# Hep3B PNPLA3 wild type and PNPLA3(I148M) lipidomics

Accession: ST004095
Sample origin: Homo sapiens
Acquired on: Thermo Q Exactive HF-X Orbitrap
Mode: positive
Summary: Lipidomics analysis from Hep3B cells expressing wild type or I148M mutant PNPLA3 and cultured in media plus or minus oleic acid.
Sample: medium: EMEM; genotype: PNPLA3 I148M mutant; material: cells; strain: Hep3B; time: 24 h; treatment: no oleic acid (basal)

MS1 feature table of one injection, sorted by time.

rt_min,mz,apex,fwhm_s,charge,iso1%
14.74,1333.8328,2.0e6,8,1,91
14.75,1311.8508,5.2e6,8,1,71
14.75,841.6505,3.0e6,35,-,-
14.75,689.5910,7.6e5,6,-,-
14.77,667.5279,9.3e5,12,-,-
14.77,717.5435,7.0e5,5,-,-
14.78,860.6150,9.7e5,19,-,-
14.78,693.5439,9.6e5,6,-,-
14.78,712.5868,8.3e5,6,1,59
14.80,1124.7664,8.2e5,8,1,59
14.80,703.6548,4.7e5,21,-,-
14.80,629.5051,4.7e5,25,1,53
14.81,840.6459,5.6e6,37,-,-
14.83,568.5666,5.6e5,5,-,-
14.86,686.5726,6.7e6,6,1,43
14.86,691.5272,5.3e6,7,1,52
14.86,707.5006,2.8e6,6,1,50
14.86,526.4312,1.8e6,331,-,-
14.86,341.3051,1.0e6,7,-,-
14.86,669.5463,6.4e5,5,-,-
14.86,734.6055,4.7e5,23,-,-
14.87,842.6542,8.8e5,38,-,-
14.87,1006.8605,8.6e5,24,-,-
14.87,730.6603,8.5e5,22,-,-
14.87,861.6184,4.7e5,16,-,-
14.89,1027.9130,1.1e6,30,-,-
14.89,747.6652,4.8e5,23,-,-
14.92,780.5907,7.5e5,8,1,56
14.92,654.5797,5.4e5,6,1,46
14.92,632.5980,4.7e5,7,-,-
14.93,776.6159,4.1e6,24,1,51
14.93,723.6015,3.7e6,33,1,51
14.93,1156.7698,2.5e6,7,1,82
14.93,707.6052,1.6e6,29,1,59
14.93,868.6060,1.2e6,17,1,64
14.93,630.6179,1.0e6,6,1,48
14.93,1116.7780,8.4e5,7,1,78
14.93,725.6872,7.3e5,23,-,-
14.95,1151.8139,3.1e6,6,1,75
14.97,671.5610,1.7e6,7,1,37
14.97,1028.9173,1.1e6,26,-,-
14.97,831.6944,9.8e5,15,1,50
14.98,709.5171,2.5e6,7,1,56
15.00,761.6514,2.8e6,20,1,42
15.00,415.3202,7.1e5,8,-,-
15.03,745.6563,4.1e6,26,1,51
15.03,729.6610,2.0e6,26,-,-
15.03,741.6136,9.8e5,5,1,51
15.03,796.6646,5.2e5,7,-,-
15.04,735.5325,2.8e6,5,1,48
15.04,697.5771,1.3e6,7,1,40
15.04,821.6506,1.1e6,10,-,-
15.04,271.1515,9.1e5,19,-,-
15.04,828.6927,5.9e5,6,-,-
15.04,794.5680,5.1e5,16,1,47
15.04,894.6205,5.0e5,21,-,-
15.06,1484.9197,7.6e5,7,1,96
15.06,538.5387,4.7e5,81,-,-
15.07,1180.7763,5.2e5,16,-,-
15.09,1337.8671,2.1e6,6,1,67
15.09,822.6369,1.8e6,22,1,58
15.09,1354.8936,1.0e6,6,1,86
15.09,829.6839,5.7e5,9,-,-
15.10,804.5903,6.5e6,7,1,53
15.10,681.4838,6.6e5,39,-,-
15.12,607.4697,4.7e6,7,1,44
15.12,1150.7832,2.0e6,7,1,55
15.12,668.6171,1.1e6,63,-,-
15.12,1281.8408,6.0e5,6,1,92
15.12,1175.9770,5.0e5,5,1,116
15.13,569.5137,7.8e5,7,1,37
15.13,650.5719,5.3e5,5,-,-
15.13,1149.7969,5.1e5,5,-,-
15.15,1181.0626,5.1e6,6,1,84
15.15,1155.0470,3.0e6,5,1,77
15.15,1090.7609,1.5e6,7,1,77
15.16,1125.7984,5.7e6,7,1,70
15.16,1130.7533,3.1e6,7,1,60
15.16,1201.9928,1.2e6,7,1,67
15.16,214.4804,6.8e5,10,-,-
15.16,848.6157,5.3e5,7,1,71
15.18,1207.0783,5.1e6,6,1,90
15.18,688.5871,2.7e6,5,-,-
15.18,595.5296,2.0e6,7,1,53
15.18,604.6022,1.7e6,7,1,48
15.18,680.4808,1.6e6,16,-,-
15.18,664.4575,1.4e6,52,1,26
15.18,1228.0083,9.1e5,9,1,93
15.18,723.5101,7.3e5,18,-,-
15.20,1233.0945,2.3e6,6,1,83
15.20,679.4818,7.9e5,9,-,-
15.20,571.4609,6.9e5,273,-,-
15.20,265.2525,6.1e5,7,-,-
15.20,285.2423,5.0e5,16,-,-
15.21,1238.0496,6.3e6,7,1,87
15.21,621.5452,1.3e6,7,1,46
15.21,846.6386,1.3e6,18,-,-
15.21,756.5900,6.0e5,10,-,-
15.21,891.6666,5.9e5,20,-,-
15.21,367.3203,5.5e5,7,-,-
15.21,679.6345,4.7e5,81,-,-
15.23,659.5010,5.3e6,8,1,40
15.23,802.6764,8.3e5,17,1,37
15.23,1259.1101,6.9e5,6,1,67
15.23,1254.0231,5.6e5,5,1,92
15.23,770.6505,5.0e5,9,-,-
15.24,274.2738,2.8e6,358,-,-
15.24,1283.1098,4.9e5,4,1,91
15.25,1262.0499,2.4e6,7,1,81
15.25,704.5572,5.1e5,5,-,-
15.25,269.2262,5.0e5,5,-,-
15.25,850.6300,5.0e5,9,1,57
15.27,645.5451,6.8e6,6,1,50
15.27,1288.0659,2.5e6,5,1,91
15.27,361.2736,2.4e6,5,1,21
15.27,627.5344,1.3e6,5,1,41
15.27,287.2367,1.0e6,5,-,-
15.27,847.6412,7.9e5,17,-,-
15.27,972.7346,7.5e5,14,1,64
15.27,858.6225,5.4e5,10,-,-
15.29,1312.0653,2.1e6,5,1,94
15.29,689.5880,1.4e6,17,-,-
15.29,713.6557,5.7e5,52,-,-
15.30,828.6476,4.0e6,22,1,52
15.30,552.5714,2.8e6,7,1,38
15.30,730.5744,2.7e6,8,1,44
15.30,807.6083,8.2e5,7,-,-
15.30,311.2578,6.8e5,12,-,-
15.30,846.5978,5.5e5,7,1,52
15.30,1206.7922,5.4e5,10,1,87
15.30,1164.7985,5.0e5,5,1,44
15.32,825.6874,1.0e6,21,-,-
15.32,714.6029,9.8e5,7,-,-
15.32,890.6634,8.9e5,20,-,-
15.32,892.6781,5.5e5,23,1,52
15.32,808.6666,4.9e5,7,-,-
15.33,826.6810,1.5e6,8,1,46
15.33,719.5604,4.8e5,5,-,-
15.36,688.5875,2.2e6,6,-,-
15.36,693.5436,2.2e6,6,1,51
15.36,709.5177,1.1e6,6,1,41
15.38,822.6005,1.7e6,8,1,47
15.41,749.6072,7.8e5,7,1,52
15.41,707.4913,7.0e5,38,1,35
15.42,744.6480,7.1e5,7,-,-
15.42,725.6087,6.9e5,30,-,-
15.44,584.4730,1.1e6,380,-,-
15.44,708.6091,9.4e5,197,-,-
15.44,868.6703,5.8e5,20,1,28
15.44,483.4084,4.8e5,274,-,-
15.46,866.6631,3.3e6,26,-,-
15.46,1134.7877,3.0e6,8,1,65
15.46,669.5431,1.7e6,9,1,47
15.47,802.5728,8.6e5,8,1,44
15.47,946.7189,6.8e5,7,1,55
15.47,1151.8148,6.5e5,7,1,74
15.49,1325.8670,1.3e6,7,1,75
15.49,664.6360,7.4e5,7,-,-
15.49,685.5179,6.5e5,9,1,42
15.49,1156.7697,5.5e5,8,1,74
15.50,642.5793,2.5e6,8,1,46
15.50,620.5977,2.3e6,8,1,44
15.50,602.5873,2.2e6,6,1,44
15.50,867.6667,1.8e6,25,-,-
15.50,664.5876,1.5e6,9,-,-
15.50,870.6219,1.0e6,11,-,-
15.50,1342.8941,8.4e5,6,1,69
15.50,369.3515,6.9e5,18,1,29
15.50,1347.8491,4.8e5,6,1,85
15.52,634.6130,7.0e5,6,1,48
15.54,798.6371,5.4e5,71,-,-
15.55,600.5700,1.5e6,6,1,49
15.55,622.6255,9.5e5,6,1,48
15.55,605.5116,6.4e5,8,1,42
15.57,772.6208,1.5e6,29,-,-
15.58,643.5272,4.5e6,7,1,44
15.58,594.5820,4.2e6,6,1,43
15.58,576.5713,4.0e6,7,1,45
15.58,616.5640,3.6e6,7,1,41
15.58,638.5719,3.2e6,7,1,47
15.58,933.2701,2.1e6,9,1,85
15.58,659.5007,1.6e6,6,1,36
15.58,647.4588,1.2e6,10,1,52
15.58,638.6187,9.1e5,7,1,31
15.58,832.6076,7.8e5,31,-,-
15.58,341.3051,6.3e5,7,-,-
15.58,217.1047,5.8e5,34,-,-
15.58,337.2736,5.5e5,7,-,-
15.58,603.5349,5.4e5,7,1,44
15.60,707.6058,1.8e6,198,-,-
15.60,1027.9125,1.3e6,34,1,79
15.62,1006.8601,8.6e5,73,-,-
15.62,759.6738,7.1e5,33,-,-
15.63,1148.8027,6.8e5,7,1,73
15.63,760.6932,5.2e5,31,1,63
15.66,874.6307,8.5e5,8,1,60
15.66,1110.7868,6.6e5,7,1,57
15.66,692.6146,5.2e5,11,-,-
15.67,686.6561,4.2e6,12,1,50
15.67,713.6660,2.0e6,10,1,39
15.67,771.6378,6.4e5,8,-,-
15.67,1314.2018,5.6e5,5,1,98
15.67,802.6807,5.5e5,15,-,-
15.67,742.6821,5.0e5,11,-,-
15.67,972.7343,4.9e5,6,1,74
15.67,386.3416,4.8e5,16,-,-
15.69,690.6505,4.1e6,5,1,49
15.69,822.6360,2.0e6,17,-,-
15.69,849.6569,1.9e6,19,-,-
15.69,684.5694,1.4e6,6,1,45
15.69,730.6869,6.7e5,13,1,60
15.71,792.6709,2.7e6,6,1,45
15.71,649.6602,2.4e6,10,1,47
15.71,608.5979,8.7e5,5,1,48
15.71,652.6230,5.0e5,9,-,-
15.72,669.6290,5.7e6,11,1,47
15.72,832.6624,3.9e6,6,1,57
15.72,616.5636,2.3e6,6,1,43
15.72,594.5815,2.2e6,6,1,43
15.72,729.6899,6.5e5,11,-,-
15.74,848.6529,3.4e6,20,-,-
15.74,576.5710,2.1e6,6,-,-
15.74,823.6397,9.8e5,20,-,-
15.74,821.6504,5.8e5,19,-,-
15.74,578.5863,5.4e5,5,-,-
15.75,798.5994,9.0e5,8,1,46
15.75,426.3192,7.5e5,6,2,50
15.75,813.8254,5.1e5,10,-,-
15.77,748.6212,3.1e6,19,1,50
15.77,903.6529,1.1e6,12,1,52
15.77,971.6395,6.1e5,11,1,61
15.78,852.6400,1.1e6,19,1,50
15.78,819.6927,7.5e5,14,1,53
15.78,897.6351,7.2e5,11,1,57
15.78,836.1688,7.1e5,7,-,-
15.78,821.5267,6.7e5,8,-,-
15.78,807.9328,6.6e5,7,-,-
15.78,688.5863,6.5e5,7,1,62
15.78,857.7206,6.1e5,10,1,48
15.79,806.9395,1.2e6,12,-,-
15.79,203.4173,5.8e5,14,-,-
15.79,1626.3607,5.7e5,6,1,81
15.81,813.5933,1.8e6,11,1,46
15.81,939.8471,1.4e6,8,1,61
15.82,796.5832,1.1e6,8,1,48
15.82,633.5802,1.0e6,7,1,47
15.82,916.6772,8.7e5,15,1,62
15.82,647.5014,6.7e5,12,-,-
15.82,1444.2049,5.6e5,5,1,76
15.82,659.5990,4.9e5,26,-,-
15.84,800.6162,6.6e6,9,1,50
15.84,632.5309,9.0e5,12,-,-
15.84,795.6735,5.6e5,12,1,47
15.84,353.3049,5.2e5,7,-,-
15.85,668.5915,1.6e6,6,-,-
15.85,626.5717,1.3e6,12,-,-
15.85,775.6406,7.3e5,22,-,-
15.85,214.4774,6.2e5,15,-,-
15.85,690.6502,5.3e5,6,-,-
15.85,1104.7767,4.9e5,5,-,-
15.85,1377.8618,4.8e5,4,1,82
15.87,646.6128,1.8e6,6,1,46
15.87,1355.8777,1.4e6,5,1,79
15.87,1144.7698,9.3e5,7,1,65
15.87,1387.8789,7.2e5,6,1,73
15.88,848.6158,4.5e6,6,1,53
15.88,664.5875,3.7e6,6,-,-
15.88,1365.8981,2.6e6,6,1,56
15.88,664.6351,2.3e6,5,-,-
15.88,605.5114,1.9e6,6,1,51
15.88,748.5841,1.7e6,7,1,44
15.88,1382.9256,1.6e6,6,1,67
15.88,652.5875,1.4e6,5,1,40
15.88,685.5170,1.4e6,6,1,44
15.88,657.5434,1.4e6,6,-,-
15.88,1139.8137,1.3e6,7,1,74
15.88,658.5502,1.2e6,6,1,36
15.88,1225.1011,8.4e5,5,1,77
15.88,1372.9031,6.8e5,5,1,70
15.88,313.2736,6.8e5,10,-,-
15.88,1148.7876,6.7e5,7,1,114
15.88,647.5602,5.8e5,6,1,40
15.90,766.6552,3.9e6,6,1,57
15.90,669.5427,3.7e6,6,1,47
15.90,690.6030,2.5e6,6,1,53
15.90,604.6014,1.7e6,6,1,48
15.90,600.5560,1.2e6,6,1,38
15.90,341.3049,5.8e5,6,-,-
15.90,627.5750,5.7e5,12,-,-
15.90,621.4856,5.5e5,5,-,-
15.90,1208.8079,5.4e5,13,1,63
15.91,806.6478,4.6e6,6,1,54
15.91,695.5586,1.8e6,5,1,53
15.91,1154.8149,7.5e5,6,1,77
15.91,711.5320,6.8e5,6,-,-
15.91,327.2891,5.8e5,7,-,-
15.91,339.2894,5.0e5,9,-,-
15.93,1178.8140,3.0e6,5,1,70
15.93,631.5271,1.9e6,12,-,-
15.93,872.6393,1.6e6,15,1,54
15.95,717.6165,1.4e6,10,-,-
15.96,716.6184,1.8e6,6,-,-
15.96,721.5746,1.1e6,5,1,46
15.96,737.5472,5.3e5,6,-,-
15.98,824.6524,4.2e6,18,1,48
15.98,850.6307,4.1e6,8,1,72
15.99,781.2450,5.8e5,8,-,-
15.99,794.1722,5.4e5,7,-,-
16.00,840.7015,1.3e6,22,-,-
16.02,877.6398,6.2e5,13,1,87
16.02,826.6628,5.0e5,15,-,-
16.03,246.1012,1.3e6,317,-,-
16.03,890.6636,6.0e5,14,-,-
16.05,851.6739,1.4e6,20,1,27
16.05,806.6057,8.8e5,6,1,46
16.05,871.6231,4.9e5,11,-,-
16.06,839.7003,2.1e6,27,-,-
16.06,920.6374,7.4e5,12,1,56
16.09,839.6331,1.1e6,22,-,-
16.11,850.6686,2.3e6,20,-,-
16.11,540.4469,1.2e6,340,-,-
16.11,868.6054,5.9e5,29,1,59
16.11,672.5685,5.0e5,6,-,-
16.12,1361.8638,3.0e6,6,1,93
16.12,615.5800,1.2e6,11,-,-
16.14,1356.9091,5.7e6,6,1,76
16.14,593.5977,4.8e6,11,1,45
16.14,656.5950,4.0e6,5,-,-
16.14,634.6130,3.4e6,5,1,50
16.14,616.6038,2.9e6,5,1,41
16.14,838.6297,2.2e6,22,-,-
16.14,1005.8564,1.2e6,74,-,-
16.14,678.6506,9.0e5,6,1,32
16.14,661.6116,6.6e5,13,1,48
16.15,658.5961,9.7e5,145,-,-
16.15,794.6056,9.3e5,7,1,40
16.15,648.6279,6.0e5,8,-,-
16.17,892.6787,2.9e6,16,1,57
16.17,793.6760,7.0e5,20,1,39
16.18,1152.7979,6.1e6,5,1,69
16.18,810.6841,1.5e6,4,1,57
16.18,832.6636,1.3e6,6,1,49
16.18,1174.7801,8.0e5,5,1,56
16.18,792.6735,7.7e5,7,-,-
16.20,716.6202,7.5e5,5,-,-
16.21,695.5583,1.6e6,4,1,37
16.21,690.6028,1.5e6,4,1,47
16.21,1179.8453,1.3e6,6,1,73
16.21,721.5763,7.3e5,5,1,44
16.23,1162.8184,5.9e6,6,1,73
16.23,850.6305,1.4e6,6,1,67
16.23,1184.7999,1.0e6,6,1,73
16.23,711.5320,5.0e5,4,1,53
16.24,725.6083,7.0e5,41,-,-
16.26,669.5425,1.6e6,5,1,43
16.26,664.5873,9.9e5,5,-,-
16.26,685.5171,5.7e5,4,-,-
16.26,794.6418,5.6e5,25,1,58
16.30,766.6558,6.0e5,12,-,-
16.32,816.6988,5.0e6,20,1,24
16.32,771.6108,6.3e5,7,-,-
16.34,630.5796,1.7e6,7,1,40
16.34,590.5870,1.6e6,9,1,36
16.34,608.5975,1.3e6,8,1,54
16.34,1007.2891,1.1e6,5,1,99
16.34,1029.9240,5.0e5,28,-,-
16.36,729.6601,2.5e6,38,1,42
16.36,986.8853,7.4e5,116,-,-
16.36,990.7445,7.0e5,7,1,61
16.36,869.6815,6.5e5,31,-,-
16.36,896.6371,6.3e5,18,1,76
16.38,800.6161,2.7e6,8,1,47
16.38,866.6630,1.8e6,17,-,-
16.38,745.5945,4.8e5,12,-,-
16.40,716.6190,1.5e6,5,-,-
16.40,721.5744,1.3e6,5,1,46
16.40,703.6545,6.1e5,113,-,-
16.42,939.8485,3.5e6,7,1,63
16.42,867.6664,1.0e6,16,-,-
16.42,956.8754,7.4e5,7,1,67
16.43,919.8794,6.3e5,6,1,63
16.45,1177.8293,5.2e5,7,1,88
16.45,961.8307,4.8e5,7,1,66
16.46,1158.7846,5.7e6,5,1,68
16.46,367.3204,3.6e6,6,1,24
16.46,1268.0959,3.1e6,12,1,82
16.46,632.6336,2.8e6,5,1,40
16.46,1294.1112,2.7e6,4,1,80
16.46,1118.7921,2.5e6,5,1,73
16.46,570.4574,2.0e6,458,-,-
16.46,832.6211,1.5e6,7,1,56
16.46,868.6774,1.3e6,26,-,-
16.46,650.6428,9.5e5,5,1,47
16.46,974.7498,6.9e5,5,-,-
16.46,815.6374,5.3e5,18,-,-
16.48,687.5328,2.4e6,5,1,38
16.48,631.5653,1.6e6,6,1,40
16.48,1321.1287,6.6e5,4,-,-
16.49,791.6892,7.1e5,13,-,-
16.51,648.6278,6.1e5,6,-,-
